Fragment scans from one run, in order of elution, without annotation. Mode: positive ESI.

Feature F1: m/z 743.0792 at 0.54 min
669.9636   0.05
648.6321   0.04
645.0295   0.14
644.0062   1.00
641.5074   0.11
636.9107   0.05
631.7773   0.05
617.8373   0.08
604.3565   0.07
577.3754   0.07
518.3642   0.06
512.8351   0.04
499.8918   0.06
438.9032   0.09
436.8671   0.08
414.9812   0.05
394.8434   0.07
388.0108   0.06
382.0023   0.07
360.8771   0.07
359.0358   0.05
301.0805   0.06
296.0993   0.05
268.9309   0.05
216.0217   0.06
203.9968   0.07
184.9623   0.06
122.0636   0.32

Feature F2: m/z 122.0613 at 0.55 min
122.0630   1.00
97.0123   0.08

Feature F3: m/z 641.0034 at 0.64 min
641.0031   1.00
617.9531   0.19
602.0150   0.48
596.5866   0.14
593.4728   0.14
569.6731   0.16
549.8394   0.16
540.1039   0.17
540.0742   0.14
521.9879   0.16
518.0019   0.18
517.5563   0.14
515.2302   0.18
506.4937   0.15
489.4031   0.17
479.9504   0.14
475.5139   0.17
445.0398   0.21
427.8535   0.16
408.2398   0.13
353.0750   0.13
337.0075   0.18
317.0907   0.16
290.9266   0.14
277.1603   0.17
247.0250   0.14
228.1098   0.16
212.8631   0.13

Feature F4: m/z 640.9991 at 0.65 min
641.0044   1.00
637.4047   0.15
603.0285   0.28
602.0269   0.96
562.8945   0.18
562.0148   0.23
554.0562   0.16
532.4625   0.17
531.4662   0.20
522.9452   0.21
517.0743   0.27
509.0490   0.18
495.9172   0.16
490.7599   0.15
479.0447   0.21
452.9668   0.16
436.0432   0.17
399.2540   0.22
395.9768   0.15
384.9920   0.16
363.0086   0.17
332.2240   0.20
311.2243   0.19
299.0768   0.16
262.0662   0.18
241.0063   0.21
228.9225   0.17
190.0349   0.14

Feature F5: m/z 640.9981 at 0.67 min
641.0063   1.00
621.7618   0.08
618.0016   0.08
604.1665   0.08
602.9987   0.08
602.0228   0.45
600.9590   0.08
586.5071   0.11
580.0907   0.07
531.5131   0.08
517.7229   0.07
514.6715   0.09
509.9492   0.08
490.4073   0.07
489.0800   0.08
486.9874   0.08
455.9772   0.07
432.9143   0.08
420.0142   0.08
367.6817   0.11
352.8309   0.10
335.2005   0.13
335.0603   0.08
329.9544   0.12
316.9418   0.08
287.9777   0.08
237.9937   0.09
183.9591   0.10

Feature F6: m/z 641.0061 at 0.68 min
641.0111   1.00
622.0440   0.23
602.3215   0.28
602.0253   0.66
588.6133   0.16
574.9188   0.18
558.0176   0.31
546.9764   0.16
528.0199   0.30
519.9906   0.21
518.0067   0.29
512.9080   0.20
489.0720   0.31
474.9005   0.25
470.9840   0.22
452.9817   0.25
445.0426   0.17
423.9843   0.21
411.1713   0.15
387.0577   0.18
377.4588   0.18
369.9647   0.19
356.0984   0.20
339.1354   0.25
326.9133   0.29
311.9482   0.18
304.7871   0.16
248.0876   0.21

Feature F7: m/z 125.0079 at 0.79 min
108.0491   0.12
102.9744   0.33
102.0208   0.05
84.9645   1.00

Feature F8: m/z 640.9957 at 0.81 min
623.0415   0.34
602.0217   1.00
601.9581   0.26
594.0435   0.33
582.0153   0.31
553.8041   0.24
544.1324   0.26
537.8399   0.36
517.9943   0.49
504.9853   0.31
449.9759   0.27
436.3516   0.27
425.8786   0.25
395.0475   0.24
393.9775   0.32
371.9543   0.31
348.9649   0.46
333.8434   0.28
323.0969   0.35
320.1067   0.39
288.9200   0.35
281.9092   0.41
272.9207   0.26
264.9119   0.28
246.9199   0.31
163.0097   0.25
149.0183   0.25
123.0586   0.29

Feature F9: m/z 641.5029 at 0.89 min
641.4996   0.45
637.9886   0.14
623.1331   0.13
614.6905   0.12
604.0274   0.14
602.0161   1.00
601.9733   0.15
558.0261   0.14
546.0419   0.15
544.8319   0.14
496.5403   0.12
494.4608   0.13
440.9348   0.14
426.0294   0.16
409.1787   0.13
405.9777   0.15
373.9546   0.14
363.9070   0.12
325.9184   0.19
289.9664   0.12
269.9560   0.16
265.2251   0.11
254.8814   0.11
252.9402   0.14
247.9020   0.16
229.9280   0.25
227.1079   0.16
204.9795   0.13

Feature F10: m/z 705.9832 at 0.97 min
705.9818   0.53
665.9706   0.08
662.9269   0.07
646.0249   0.08
645.0073   0.29
644.0079   1.00
626.1835   0.08
603.0236   0.08
602.0345   0.23
602.0015   0.12
587.1872   0.07
582.0524   0.07
582.0159   0.11
562.0204   0.07
553.1517   0.07
545.0854   0.06
542.2562   0.07
528.6289   0.10
454.3538   0.06
445.1634   0.07
400.8979   0.06
399.0597   0.08
384.0680   0.08
373.9572   0.07
372.9306   0.06
367.1186   0.07
337.1922   0.07
323.9482   0.07

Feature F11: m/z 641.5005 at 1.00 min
629.5818   0.41
617.9877   0.30
616.7650   0.48
602.0250   1.00
578.8835   0.39
572.7311   0.54
540.0040   0.72
538.0031   0.32
526.7908   0.29
517.4376   0.43
493.9657   0.33
465.9105   0.42
459.1000   0.28
417.0425   0.30
391.9547   0.46
375.0231   0.33
331.8748   0.33
330.9515   0.61
329.2438   0.33
310.8145   0.28
309.0789   0.28
305.9482   0.49
288.9416   0.32
272.0602   0.38
257.0351   0.28
192.9776   0.33
182.9719   0.32
175.1202   0.35

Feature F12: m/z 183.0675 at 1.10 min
177.9810   0.15
165.0591   1.00
165.0037   0.07
162.0784   0.10
159.9720   0.53
153.0928   0.07
141.9602   0.15
138.0641   0.06
137.0636   0.61
131.9722   0.07
123.0483   0.10
114.9719   0.07
113.9664   0.13
97.9727   0.30
90.9531   0.07

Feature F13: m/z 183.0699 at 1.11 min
183.0719   0.10
181.0466   0.11
177.9820   0.18
166.0627   0.11
165.0585   1.00
165.0370   0.05
159.9759   0.26
159.9359   0.05
154.9085   0.05
144.9676   0.10
143.9835   0.10
142.9663   0.07
142.0494   0.08
141.9614   0.17
141.0260   0.08
140.9931   0.07
137.0614   0.53
136.8846   0.06
133.9845   0.18
131.9781   0.06
123.0468   0.45
119.0578   0.08
115.9840   0.10
113.9677   0.14
84.9630   0.06

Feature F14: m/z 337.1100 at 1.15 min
337.1067   1.00
331.2148   0.11
330.0008   0.05
319.1100   0.04
295.0153   0.03
291.0722   0.05
289.9357   0.04
289.6806   0.06
257.0323   0.04
246.9220   0.04
243.0484   0.05
239.0198   0.05
222.0884   0.04
210.2197   0.08
208.9636   0.08
201.0372   0.04
196.1156   0.04
181.9796   0.04
176.8878   0.05
166.0443   0.05
125.1065   0.06
117.9986   0.03
116.0710   0.03

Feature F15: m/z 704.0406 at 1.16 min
674.7307   0.07
661.9834   0.05
645.0201   0.19
644.0104   1.00
643.9016   0.09
643.8753   0.09
639.8809   0.08
622.0118   0.07
602.0242   0.28
600.3262   0.05
586.4751   0.06
542.1669   0.07
535.1020   0.08
528.4003   0.05
517.9818   0.06
510.5795   0.05
501.3593   0.05
485.1229   0.05
448.9111   0.08
409.7175   0.05
351.9936   0.08
318.8982   0.06
311.9460   0.05
311.0034   0.08
258.9587   0.07
247.9379   0.05
235.0121   0.06
182.9989   0.05

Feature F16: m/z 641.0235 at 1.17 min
624.0465   0.21
620.9736   0.19
603.0345   0.18
602.5015   0.17
602.0306   1.00
601.9845   0.41
547.0314   0.18
542.0066   0.21
529.2313   0.26
527.3851   0.19
518.0034   0.16
487.3071   0.17
486.9489   0.16
481.9861   0.19
477.8106   0.16
473.9072   0.19
462.1019   0.19
457.2744   0.19
452.8516   0.19
416.0663   0.23
392.8811   0.16
387.9949   0.19
354.9973   0.21
319.2012   0.16
270.9760   0.16
248.9627   0.24
208.9198   0.17
192.9902   0.17

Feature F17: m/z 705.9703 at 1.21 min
705.9736   0.27
647.0049   0.03
646.0501   0.04
646.0107   0.07
645.0116   0.34
644.4111   0.06
644.1874   0.04
644.0110   1.00
643.9398   0.08
643.8063   0.05
640.9854   0.03
622.0298   0.04
602.0235   0.13
592.4962   0.04
583.0142   0.03
561.9948   0.06
534.9720   0.03
488.1148   0.04
476.0655   0.04
473.9540   0.03
469.1503   0.03
439.2375   0.04
405.9372   0.03
391.9129   0.03
372.9485   0.04
350.8502   0.03
335.0763   0.05
325.8922   0.04

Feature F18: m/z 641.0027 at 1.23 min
641.0045   1.00
639.2214   0.30
637.9687   0.21
602.0269   0.66
579.9037   0.24
566.9145   0.24
542.9307   0.22
539.4468   0.29
506.8783   0.18
493.0125   0.18
474.9599   0.18
454.0090   0.34
421.4994   0.23
393.9691   0.29
388.9225   0.22
343.0574   0.18
337.2065   0.18
316.8196   0.27
307.9420   0.18
298.9749   0.34
287.9480   0.23
277.9861   0.17
260.0448   0.32
259.0457   0.34
257.1900   0.26
214.9212   0.18
190.9766   0.19
124.0013   0.19

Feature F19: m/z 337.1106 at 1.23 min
331.6978   0.44
331.2158   1.00
310.9195   0.42
308.8978   0.58
306.9805   0.47
304.0891   0.77
205.0141   0.49
180.9948   0.81
96.0852   0.60

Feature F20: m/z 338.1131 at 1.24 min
334.1037   0.47
333.2177   1.00
327.6544   0.58
323.0308   0.65
322.2402   0.47
319.2266   0.44
319.1100   0.42
296.0618   0.53
294.1859   0.40
261.1462   0.60
244.9851   0.56
224.1192   0.47
197.0481   0.40
181.0089   0.56
179.0133   0.49
174.9870   0.40
99.9886   0.49

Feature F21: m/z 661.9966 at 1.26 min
659.9849   1.00
651.0498   0.09
640.9689   0.10
638.0178   0.10
622.0281   0.26
600.2542   0.07
597.5336   0.07
581.8383   0.08
573.9017   0.06
567.9492   0.06
551.4617   0.06
542.0631   0.11
539.9965   0.11
531.8176   0.06
521.9965   0.09
517.0157   0.08
501.0229   0.07
442.8170   0.08
422.9042   0.10
339.9782   0.06
339.7210   0.09
331.9505   0.06
289.9447   0.12
266.9308   0.06
247.9221   0.09
242.9844   0.08
196.1555   0.13
122.9935   0.09

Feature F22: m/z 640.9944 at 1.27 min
619.9745   0.15
602.0176   1.00
585.6789   0.14
571.9713   0.14
562.8043   0.12
559.1154   0.12
553.2962   0.15
539.9998   0.24
517.1760   0.18
517.0198   0.17
503.0032   0.12
497.9873   0.14
488.9395   0.17
483.8900   0.19
480.5110   0.16
478.0114   0.12
459.6903   0.16
420.9443   0.14
413.9879   0.13
365.3561   0.19
337.1916   0.12
331.2246   0.14
327.8861   0.12
310.9243   0.12
296.1163   0.13
287.9527   0.14
251.9234   0.12
209.9562   0.13

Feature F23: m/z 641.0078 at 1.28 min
641.0019   1.00
639.3304   0.12
637.9822   0.08
604.8954   0.10
603.0184   0.12
602.0212   0.49
601.9590   0.08
588.9083   0.12
584.6508   0.12
575.1003   0.10
574.2186   0.08
562.0180   0.21
540.0121   0.12
536.7278   0.09
531.3760   0.09
524.4733   0.11
519.1469   0.12
497.9714   0.15
455.9681   0.13
415.9767   0.12
391.9689   0.08
356.9716   0.12
337.1026   0.08
288.9641   0.10
278.9767   0.09
265.9413   0.10
226.9259   0.08
84.0589   0.08

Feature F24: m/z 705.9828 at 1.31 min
705.9746   0.33
644.9881   0.08
644.2186   0.05
644.0072   1.00
643.9576   0.08
641.0039   0.10
622.0309   0.11
603.0247   0.06
602.0156   0.23
601.8398   0.07
586.8223   0.05
584.9368   0.07
582.5261   0.07
573.2090   0.05
546.6638   0.06
535.3674   0.06
485.4468   0.09
457.1237   0.05
450.0143   0.08
423.9500   0.05
423.2484   0.05
408.7090   0.05
375.3478   0.07
368.9684   0.05
303.1768   0.06
186.9680   0.05
149.0216   0.08
84.0904   0.05

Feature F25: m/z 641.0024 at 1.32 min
641.0035   0.89
622.0457   0.15
602.0278   1.00
601.9738   0.14
601.9280   0.22
586.3358   0.20
581.5930   0.27
541.9944   0.37
540.3026   0.19
539.9879   0.17
538.0073   0.33
531.3470   0.26
521.9827   0.18
480.0004   0.19
475.9899   0.21
449.8809   0.16
416.4037   0.16
395.9758   0.14
388.0985   0.21
387.9034   0.15
384.8988   0.16
358.0880   0.15
346.9593   0.15
329.9608   0.13
273.9886   0.15
223.9450   0.19
219.9473   0.13
138.0511   0.15

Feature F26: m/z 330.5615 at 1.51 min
300.0399   0.05
284.0193   0.07
283.2104   0.07
283.0338   0.06
282.0316   0.92
264.0210   0.26
256.0485   0.28
254.0371   0.07
238.0435   0.20
236.0270   0.08
229.1586   0.08
228.0666   0.09
218.0249   0.06
218.0045   0.05
210.0483   0.23
208.0627   0.29
208.0168   0.05
202.0190   0.13
192.0318   0.06
191.0515   0.10
190.0516   0.29
163.0571   0.10
162.0588   1.00
149.0623   0.13
149.0392   0.06
144.0471   0.09
137.0513   0.06
84.9635   0.06

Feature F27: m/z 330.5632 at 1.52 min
310.0042   0.06
306.1384   0.06
300.0434   0.27
286.0199   0.06
283.0377   0.12
282.0261   0.81
265.0251   0.07
264.0187   0.25
256.0526   0.10
254.0368   0.13
238.0364   0.16
237.0241   0.07
236.0287   0.18
228.0549   0.06
220.0325   0.20
219.0235   0.06
218.0088   0.10
210.0449   0.06
208.0634   0.29
202.0168   0.11
192.0312   0.06
190.0500   0.30
184.0060   0.07
181.0706   0.06
174.0243   0.08
162.0586   1.00
134.0620   0.09
99.1193   0.07

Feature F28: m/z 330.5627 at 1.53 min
300.0413   0.38
283.0313   0.11
282.0305   0.48
281.9897   0.10
274.0348   0.05
265.9102   0.05
264.0190   0.19
257.0580   0.08
256.0497   0.16
254.0324   0.23
246.0084   0.07
239.0468   0.09
238.0369   0.33
228.0513   0.07
220.0335   0.09
208.0620   0.11
200.0003   0.06
192.0378   0.16
190.0539   0.35
190.0201   0.05
180.0561   0.05
172.0233   0.05
163.0647   0.10
162.0562   1.00
149.0633   0.11
136.0613   0.05
118.0682   0.06
116.0496   0.06

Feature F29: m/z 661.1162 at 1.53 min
641.0003   0.05
622.0313   0.07
473.0728   0.05
472.5427   0.07
472.0682   0.12
472.0230   0.05
471.0758   0.31
454.0638   0.23
453.5552   0.06
453.0605   1.00
439.0750   0.04
359.0399   0.11
300.0412   0.08
283.0354   0.12
282.0291   0.64
273.0244   0.12
265.0234   0.06
264.0176   0.27
256.0524   0.11
245.9974   0.07
238.0412   0.05
228.0546   0.07
220.0309   0.14
208.0636   0.26
202.0202   0.06
174.0317   0.04
165.1059   0.04
162.0575   0.13

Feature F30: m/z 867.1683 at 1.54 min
775.9559   0.07
698.0715   0.06
661.1176   0.14
660.1164   0.23
660.0359   0.05
555.6344   0.05
475.0433   0.06
471.0702   0.61
455.0612   0.08
454.0650   0.22
453.0616   1.00
452.9825   0.09
448.0036   0.06
407.4932   0.05
363.4435   0.05
337.9824   0.05
301.0483   0.06
300.0406   0.23
286.0163   0.06
283.0284   0.06
282.0309   0.81
265.0225   0.09
264.0188   0.32
246.0082   0.23
220.0303   0.09
210.0463   0.07
208.0663   0.08
202.0236   0.08

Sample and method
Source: Homo sapiens
Mass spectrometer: impact
Method: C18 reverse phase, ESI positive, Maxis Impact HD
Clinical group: healthy
Time: day 18
Extract: ethanol-water (9:1)
Material: feces
Dataset: Malawi Legume Study
Repository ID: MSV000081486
